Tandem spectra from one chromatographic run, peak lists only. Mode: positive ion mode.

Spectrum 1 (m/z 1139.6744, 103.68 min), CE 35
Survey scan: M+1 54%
501.522 27
585.435 19
688.370 34
809.516 42
810.779 31
829.654 100
831.451 19
846.719 11
860.876 14
897.163 10
923.855 26
928.556 18
931.146 18
935.548 19
946.615 23
968.724 18
978.039 30
979.041 29
985.986 60
1013.513 12
1025.287 32
1026.969 56
1049.816 27
1063.584 40
1065.977 35
1094.477 14
1104.527 21
1122.318 78

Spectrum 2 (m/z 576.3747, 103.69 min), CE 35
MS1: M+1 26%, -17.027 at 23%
275.080 30
441.341 100
442.375 26
558.952 34
560.119 3

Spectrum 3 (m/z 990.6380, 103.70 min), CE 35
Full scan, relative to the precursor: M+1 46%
337.337 16
496.212 56
615.526 100
616.710 48
630.615 8
636.619 9
661.363 14
672.388 14
675.498 15
684.138 20
695.481 14
701.571 21
760.229 14
777.745 16
787.571 9
819.852 19
828.066 10
836.797 14
843.824 29
846.567 9
859.705 68
862.535 11
900.692 10
944.817 9
957.632 17
958.664 14
971.994 40
972.884 12

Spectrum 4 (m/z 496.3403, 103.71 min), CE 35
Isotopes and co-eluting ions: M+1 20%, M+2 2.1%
184.021 83
478.398 100
479.288 3

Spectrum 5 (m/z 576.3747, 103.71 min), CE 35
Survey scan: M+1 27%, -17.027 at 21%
275.075 28
276.093 5
441.394 100
442.372 55
558.916 31
559.911 16

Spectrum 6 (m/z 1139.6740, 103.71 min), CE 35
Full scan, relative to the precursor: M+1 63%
445.495 15
510.739 54
571.542 26
593.381 69
709.572 43
718.339 12
813.741 68
845.629 45
855.650 54
866.043 14
917.554 21
977.654 100
995.985 21
1015.478 63
1066.961 24
1080.055 32
1094.657 35
1103.338 51
1122.755 72

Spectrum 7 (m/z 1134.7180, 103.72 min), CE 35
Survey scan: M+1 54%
410.431 12
561.978 13
568.605 23
621.206 16
745.523 20
822.043 13
832.629 19
839.998 36
901.004 41
960.084 26
979.689 100
1006.446 81
1008.020 50
1012.526 25
1067.807 21
1076.884 96
1085.714 23
1099.867 60
1100.744 57

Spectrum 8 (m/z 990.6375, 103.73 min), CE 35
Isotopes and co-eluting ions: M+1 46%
365.355 11
445.877 11
478.654 10
496.301 100
501.432 24
502.399 11
521.397 29
592.646 13
617.378 12
651.474 27
678.379 22
679.436 21
682.898 15
683.575 77
695.530 23
697.727 10
711.456 55
712.417 18
773.830 12
829.756 11
856.875 11
857.705 14
874.780 11
882.637 15
905.385 30
925.642 12
935.083 18
941.791 21

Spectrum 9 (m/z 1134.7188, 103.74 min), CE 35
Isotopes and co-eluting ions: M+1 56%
396.390 70
486.210 27
509.249 86
510.187 27
587.556 51
608.342 36
609.748 29
676.911 37
728.404 27
759.487 68
790.790 39
801.302 19
805.771 56
844.670 59
854.480 29
856.912 55
863.786 65
869.616 58
882.902 24
890.768 100
939.930 30
949.592 70
990.313 25
1047.525 57
1067.730 19
1079.433 25
1091.997 43
1116.710 77

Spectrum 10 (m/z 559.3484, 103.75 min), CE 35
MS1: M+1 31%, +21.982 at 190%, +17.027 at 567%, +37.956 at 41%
256.879 18
275.133 22
278.047 23
310.267 16
314.787 27
341.142 30
355.153 33
365.033 18
383.295 51
386.703 16
398.034 15
409.446 23
411.138 49
422.788 18
441.416 54
463.385 15
464.344 20
465.113 17
474.420 15
477.148 16
482.524 35
485.401 34
491.810 31
495.254 19
509.940 70
513.431 28
540.452 34
541.502 100

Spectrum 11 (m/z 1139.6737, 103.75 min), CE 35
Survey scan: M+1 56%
319.763 35
396.327 54
476.520 52
563.403 48
576.451 100
636.860 22
685.935 90
724.794 19
748.009 29
827.730 44
843.711 85
845.568 24
846.749 36
847.483 45
921.694 30
966.493 37
1018.994 60
1037.448 24
1080.045 45
1089.567 59
1098.387 38

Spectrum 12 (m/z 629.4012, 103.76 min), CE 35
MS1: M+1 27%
275.161 23
276.095 10
277.238 4
293.347 5
317.245 5
337.304 4
349.347 4
441.338 81
442.473 100
507.190 5
510.832 3
517.613 3
558.722 17
559.835 22
565.414 3
580.137 5
581.333 9
584.507 5
595.073 4
599.042 4
611.524 36
612.396 34

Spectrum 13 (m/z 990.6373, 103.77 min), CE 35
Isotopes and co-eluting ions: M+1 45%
314.169 7
371.451 6
478.494 9
496.389 78
521.638 18
549.318 25
557.572 7
579.781 17
592.115 10
613.397 7
628.522 7
679.641 27
683.516 55
691.683 17
698.378 9
699.530 15
711.490 100
712.520 12
756.045 6
779.416 10
829.669 62
847.789 10
857.578 9
873.721 10
889.160 9
899.769 8
941.496 14
972.732 12

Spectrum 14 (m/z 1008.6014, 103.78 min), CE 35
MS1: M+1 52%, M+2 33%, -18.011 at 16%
347.211 30
491.706 21
492.696 35
506.688 38
515.455 39
525.523 25
551.501 32
683.434 40
684.712 86
686.824 48
694.451 35
695.877 22
710.858 28
724.563 29
725.886 24
728.499 100
729.582 51
840.700 69
865.966 23
868.271 29
879.680 23
919.995 42
923.110 22
926.897 69
930.745 38
954.932 35
980.809 27
991.137 91

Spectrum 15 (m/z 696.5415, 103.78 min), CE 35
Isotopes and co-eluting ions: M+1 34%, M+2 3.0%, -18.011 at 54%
227.125 5
295.045 7
315.028 5
341.111 5
351.426 7
353.360 8
441.332 5
491.483 30
507.374 7
521.302 5
523.680 13
525.100 5
529.492 11
531.686 13
541.350 5
546.522 6
547.442 8
555.625 8
593.541 6
611.503 52
613.605 13
628.298 5
629.561 100
639.500 5
647.439 73
663.567 5
665.026 27
678.560 12

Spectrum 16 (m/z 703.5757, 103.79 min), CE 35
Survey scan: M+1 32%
245.272 6
322.758 6
367.314 8
371.266 5
389.371 7
391.284 8
401.661 6
423.337 10
434.512 5
463.431 17
499.316 5
517.514 8
531.415 8
568.480 7
573.439 4
587.581 4
591.665 4
597.426 5
615.299 24
617.992 5
653.681 17
654.577 6
658.698 5
671.609 5
672.276 5
685.300 100
686.241 11
686.879 5

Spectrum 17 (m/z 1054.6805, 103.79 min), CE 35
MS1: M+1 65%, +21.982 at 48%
370.312 8
523.330 21
577.449 26
608.856 42
708.330 8
744.373 13
922.966 28
969.065 35
978.937 33
980.492 28
990.079 18
996.290 100
1000.541 7
1018.648 12
1036.586 85

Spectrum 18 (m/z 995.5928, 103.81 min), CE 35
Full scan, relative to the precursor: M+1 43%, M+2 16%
547.425 5
553.406 5
683.467 38
684.575 8
699.475 3
715.433 57
716.579 4
742.360 13
825.762 18
826.555 42
833.625 21
855.616 12
865.713 5
866.484 7
867.647 4
895.499 9
906.364 4
907.585 96
921.678 4
977.098 15
977.727 100
978.724 17

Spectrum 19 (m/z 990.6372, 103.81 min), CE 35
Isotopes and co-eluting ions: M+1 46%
327.266 10
478.444 13
490.357 8
496.173 100
496.846 14
545.729 7
549.402 8
557.793 8
569.711 11
599.571 17
613.202 17
615.586 37
619.423 11
647.353 14
679.779 15
683.626 70
699.277 9
711.393 62
712.083 12
753.758 7
800.247 9
829.535 23
844.602 8
877.707 7
928.844 12
945.219 16
945.823 9
959.304 11

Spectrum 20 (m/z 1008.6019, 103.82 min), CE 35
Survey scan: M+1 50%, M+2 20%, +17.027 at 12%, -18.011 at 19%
399.300 14
489.544 30
501.333 30
577.651 21
587.827 13
607.637 12
615.841 10
635.553 72
678.665 47
681.663 63
683.550 100
697.790 42
726.767 58
729.767 16
736.852 31
752.607 18
812.024 44
848.463 17
864.068 19
908.951 12
930.596 20
948.460 52
972.342 14
989.499 81

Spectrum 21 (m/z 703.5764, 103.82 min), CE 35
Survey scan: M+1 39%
263.232 11
296.858 7
347.280 16
349.350 13
364.290 9
367.330 10
423.329 9
463.394 26
464.003 32
489.440 17
505.686 14
525.564 7
535.388 8
567.287 11
568.185 13
575.554 18
585.569 11
587.314 11
589.672 10
615.420 35
641.335 10
643.534 23
654.408 12
668.061 8
672.383 27
685.084 31
685.715 100
686.524 10

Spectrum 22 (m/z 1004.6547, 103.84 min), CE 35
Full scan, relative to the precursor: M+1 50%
336.989 15
351.329 12
371.423 7
491.497 17
497.356 8
522.466 8
531.479 23
543.620 5
567.542 5
585.573 6
597.652 14
613.595 31
615.517 100
635.577 9
637.352 6
655.653 8
684.351 15
686.854 5
705.835 10
759.602 17
760.767 5
775.472 5
799.490 6
824.677 5
832.776 8
846.728 14
916.189 13
986.423 32

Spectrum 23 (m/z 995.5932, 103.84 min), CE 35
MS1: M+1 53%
521.454 4
553.375 3
601.452 3
683.583 20
699.490 4
715.449 36
716.560 4
742.505 8
825.628 10
826.493 30
833.704 12
855.555 11
866.483 7
867.626 5
895.253 4
895.869 4
907.708 58
977.719 100
978.833 13

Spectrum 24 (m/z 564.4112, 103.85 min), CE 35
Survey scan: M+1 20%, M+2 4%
341.335 3
515.354 100

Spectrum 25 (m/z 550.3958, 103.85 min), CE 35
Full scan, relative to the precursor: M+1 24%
515.372 100
532.196 3

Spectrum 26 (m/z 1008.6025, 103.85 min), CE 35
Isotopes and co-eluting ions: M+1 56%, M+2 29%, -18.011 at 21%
287.130 19
526.517 11
541.001 8
616.439 100
617.448 28
626.505 38
627.376 12
654.484 14
665.840 17
684.707 98
686.576 23
699.662 28
711.407 27
726.482 37
728.354 92
846.568 42
857.143 18
883.730 27
893.008 19
922.497 11
932.173 25
958.718 26
963.859 18
990.395 23

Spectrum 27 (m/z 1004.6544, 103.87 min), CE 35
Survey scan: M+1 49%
351.391 16
373.349 7
411.305 5
423.428 13
489.656 9
491.459 27
513.382 13
517.617 6
531.408 18
557.328 6
561.436 11
573.298 8
587.488 8
597.829 7
613.283 29
615.437 100
631.539 11
635.434 34
657.750 6
675.606 14
684.465 20
705.263 5
749.715 6
835.529 9
916.247 24
919.512 10
973.716 9
986.562 59

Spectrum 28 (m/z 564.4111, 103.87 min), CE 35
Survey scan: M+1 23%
515.363 100

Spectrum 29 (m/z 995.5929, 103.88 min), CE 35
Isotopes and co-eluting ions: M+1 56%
547.520 3
553.503 4
631.406 3
683.479 33
684.551 4
699.489 5
713.488 3
715.442 52
742.499 13
825.816 25
826.612 40
833.717 20
855.595 14
867.619 8
895.672 6
907.568 46
977.615 100
978.645 16

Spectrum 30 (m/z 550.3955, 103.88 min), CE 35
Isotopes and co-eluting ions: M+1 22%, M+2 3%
515.440 100

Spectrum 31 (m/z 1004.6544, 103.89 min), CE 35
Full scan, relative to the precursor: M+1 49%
310.008 13
351.372 27
373.955 18
399.960 16
491.381 32
492.514 100
528.094 21
532.531 79
598.651 31
614.493 52
616.034 42
616.702 98
628.805 17
632.642 40
638.635 20
675.426 16
724.339 22
725.345 15
749.431 22
760.633 24
817.528 19
825.713 24
836.669 14
917.399 18
946.850 16
969.857 41
987.785 37
998.028 17

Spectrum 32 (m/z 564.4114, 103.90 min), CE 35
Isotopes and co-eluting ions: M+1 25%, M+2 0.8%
515.383 100

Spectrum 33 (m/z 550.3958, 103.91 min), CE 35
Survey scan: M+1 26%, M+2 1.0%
515.349 100

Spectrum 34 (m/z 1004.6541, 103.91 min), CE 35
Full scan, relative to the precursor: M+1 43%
337.355 5
351.334 3
355.351 6
361.324 8
421.300 7
439.276 5
477.504 3
491.367 21
521.833 4
522.555 7
541.630 6
597.574 10
613.563 30
615.475 100
622.746 13
631.481 6
635.561 6
684.669 25
723.309 3
749.500 5
757.710 4
759.316 7
824.609 4
835.167 7
846.560 5
884.409 3
889.503 5
986.411 46

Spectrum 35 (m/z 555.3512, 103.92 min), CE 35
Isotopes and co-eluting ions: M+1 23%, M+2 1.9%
215.132 100
216.000 3
271.088 7
327.396 7
341.326 39
404.110 3
419.229 4
420.307 4
434.774 6
437.313 7
481.374 30
482.281 7
491.417 4
505.037 7
506.340 5
509.375 3
523.228 14
524.723 4
536.778 28
537.439 29
538.364 14

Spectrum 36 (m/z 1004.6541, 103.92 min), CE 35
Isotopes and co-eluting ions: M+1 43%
294.839 19
390.356 12
492.466 45
517.333 11
519.722 15
523.394 11
527.551 14
531.539 32
601.560 11
613.543 14
615.643 24
616.576 100
622.445 15
636.486 16
659.208 14
675.903 11
724.806 50
725.998 14
749.647 18
760.828 11
824.111 15
847.731 36
917.176 72
925.992 13
937.818 13
946.507 14
969.415 42
987.769 44

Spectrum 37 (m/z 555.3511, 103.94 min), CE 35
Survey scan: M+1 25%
215.088 100
327.232 4
341.290 38
395.424 4
419.385 13
426.948 4
471.168 3
481.333 10
506.308 6
509.368 3
523.203 21
524.324 4
536.388 8
537.383 20
538.216 14

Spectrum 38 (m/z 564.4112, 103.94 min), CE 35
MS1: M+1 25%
515.363 100
516.403 33

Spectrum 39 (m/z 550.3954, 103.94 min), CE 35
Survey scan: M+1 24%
515.343 30
516.359 100

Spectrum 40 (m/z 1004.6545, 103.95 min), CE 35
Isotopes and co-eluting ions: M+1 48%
327.280 6
337.269 13
452.414 7
489.384 6
491.678 31
505.101 13
535.113 15
598.526 8
613.784 14
614.551 7
615.617 23
616.548 100
625.410 8
650.384 16
680.685 6
684.154 6
725.507 15
728.214 7
749.125 14
758.693 12
776.281 6
821.951 6
835.338 7
836.379 11
848.828 5
887.563 8
916.784 10
987.640 30

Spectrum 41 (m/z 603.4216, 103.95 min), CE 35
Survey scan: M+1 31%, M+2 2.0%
311.310 3
322.172 3
405.687 5
515.458 100
518.326 4
539.658 3
553.146 5
584.751 5
585.569 7

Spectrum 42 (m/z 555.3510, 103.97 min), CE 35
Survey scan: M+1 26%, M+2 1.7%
215.066 100
238.156 5
268.217 10
270.973 9
341.257 42
419.194 6
431.356 3
456.765 7
482.651 4
505.099 3
505.922 6
509.177 5
523.301 20
524.577 15
537.412 68
538.502 22

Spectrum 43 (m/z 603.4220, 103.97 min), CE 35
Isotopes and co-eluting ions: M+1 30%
313.335 3
503.329 5
515.403 100
545.433 6
567.633 3
584.574 3
585.517 12

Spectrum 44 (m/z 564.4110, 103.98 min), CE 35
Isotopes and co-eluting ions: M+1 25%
515.362 100
516.344 30

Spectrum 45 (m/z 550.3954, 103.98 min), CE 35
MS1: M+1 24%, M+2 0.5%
515.488 43
516.480 100

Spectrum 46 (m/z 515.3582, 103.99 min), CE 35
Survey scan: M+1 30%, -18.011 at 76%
175.032 5
231.057 19
267.140 5
397.364 17
415.406 25
441.372 30
497.460 100

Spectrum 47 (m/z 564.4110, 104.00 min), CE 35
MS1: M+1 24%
515.373 100
516.350 35

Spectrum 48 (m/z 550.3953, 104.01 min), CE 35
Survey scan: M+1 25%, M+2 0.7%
515.837 13
516.451 100
533.656 6

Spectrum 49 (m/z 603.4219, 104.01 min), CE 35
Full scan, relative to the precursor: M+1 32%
294.124 4
297.280 4
333.082 3
365.204 4
515.473 100
541.897 5
548.939 4
553.235 7
554.478 12
572.273 4
585.315 4

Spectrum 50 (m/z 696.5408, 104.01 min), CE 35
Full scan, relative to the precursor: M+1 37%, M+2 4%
261.281 6
351.280 8
353.382 11
367.263 6
473.572 5
491.349 9
503.544 5
510.862 5
515.273 5
517.465 7
519.261 12
520.460 6
529.560 53
531.501 6
547.616 9
551.657 5
552.690 5
609.402 4
610.813 7
611.589 42
613.581 14
629.597 100
647.453 35
660.590 13
664.483 12
665.401 19
678.144 12
678.798 7

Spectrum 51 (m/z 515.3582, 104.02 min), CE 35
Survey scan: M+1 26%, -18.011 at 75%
175.112 5
231.069 11
341.348 100
397.366 10
415.213 11
441.351 14
497.346 57

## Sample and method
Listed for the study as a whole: food metagenome, blank sample
Mass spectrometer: LTQ-FT (Thermo Fisher Scientific)
Run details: food: Bread; organism: food metagenome
Dataset: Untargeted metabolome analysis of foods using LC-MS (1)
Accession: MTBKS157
